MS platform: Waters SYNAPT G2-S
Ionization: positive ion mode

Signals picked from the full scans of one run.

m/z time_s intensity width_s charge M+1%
294.181 90 2.0e3 8 - -
137.072 90 1.6e3 6 - -
338.171 90 1.6e3 5 - -
179.118 90 1.4e3 11 - -
222.112 90 9.6e2 5 - -
181.133 90 9.5e2 16 - -
283.129 91 9.0e3 4 - -
304.165 91 5.2e3 4 - -
170.081 91 5.0e3 5 - -
301.139 91 3.6e3 5 - -
200.036 91 3.6e3 4 - -
114.066 91 3.2e3 6 - -
272.124 91 3.1e3 6 - -
326.170 91 2.7e3 3 - -
138.091 91 2.6e3 6 - -
218.081 91 2.5e3 6 - -
224.092 91 1.9e3 17 - -
293.149 91 1.4e3 18 - -
289.119 91 1.3e3 6 - -
275.070 91 1.2e3 7 - -
227.139 92 8.5e3 4 - -
167.081 92 7.1e3 6 - -
121.029 92 6.1e3 4 - -
336.155 92 6.0e3 4 - -
154.086 92 5.0e3 4 - -
185.129 92 4.5e3 6 - -
180.102 92 4.5e3 4 - -
248.094 92 4.5e3 8 - -
303.065 92 3.5e3 5 - -
321.075 92 2.7e3 6 - -
282.180 92 2.4e3 6 - -
295.165 92 1.9e3 15 - -
307.128 92 1.8e3 11 - -
153.055 92 1.8e3 7 - -
216.123 92 1.7e3 6 - -
165.102 92 1.6e3 5 - -
148.113 92 1.5e3 4 - -
306.145 92 1.4e3 19 - -
356.134 92 1.3e3 7 - -
320.161 92 1.1e3 15 - -
330.167 92 1.1e3 11 - -
135.045 92 9.5e2 9 - -
317.115 92 8.9e2 15 - -
396.127 92 8.2e2 13 - -
151.086 93 4.8e3 4 - -
126.055 93 4.0e3 10 - -
221.128 93 3.8e3 8 - -
327.068 93 3.5e3 4 - -
155.107 93 1.2e3 5 - -
321.145 93 9.2e2 22 - -
626.314 94 9.2e3 3 - -
154.098 94 4.8e3 5 - -
152.107 94 3.4e3 3 - -
179.082 94 3.3e3 3 - -
292.085 94 3.1e3 5 - -
263.139 94 3.1e3 6 - -
151.123 94 3.0e3 5 - -
266.103 94 2.6e3 3 - -
174.092 94 2.4e3 8 - -
292.165 94 2.0e3 9 - -
192.066 94 1.4e3 11 - -
168.065 94 1.4e3 5 - -
218.047 94 1.2e3 4 - -
264.088 94 1.2e3 9 - -
126.022 94 1.1e3 5 - -
222.113 94 1.1e3 10 - -
166.050 94 8.4e2 12 - -
299.160 95 9.1e3 5 - -
214.107 95 8.6e3 4 - -
232.154 95 8.0e3 6 - -
302.160 95 6.9e3 6 - -
224.128 95 4.1e3 3 - -
176.071 95 2.8e3 10 - -
174.058 95 2.3e3 4 - -
333.146 95 2.1e3 4 - -
176.107 95 2.1e3 6 - -
196.060 95 2.0e3 3 - -
173.082 95 1.6e3 5 - -
193.133 95 1.6e3 9 - -
439.170 95 1.4e3 6 - -
351.157 95 1.3e3 18 - -
239.102 95 1.3e3 10 - -
269.112 95 1.3e3 4 - -
208.109 95 1.1e3 5 - -
246.078 95 1.1e3 8 - -
269.149 96 6.6e3 12 - -
241.031 96 5.6e3 4 - -
186.112 96 3.6e3 6 - -
241.070 96 3.6e3 4 - -
251.103 96 3.1e3 6 - -
165.093 96 3.0e3 6 - -
171.113 96 2.3e3 10 - -
227.091 96 2.1e3 5 - -
164.107 96 1.8e3 7 - -
206.082 96 1.8e3 6 - -
195.065 96 1.6e3 3 - -
178.123 96 1.6e3 9 - -
225.070 96 1.3e3 4 - -
170.062 96 1.3e3 8 - -
379.151 96 1.0e3 7 - -
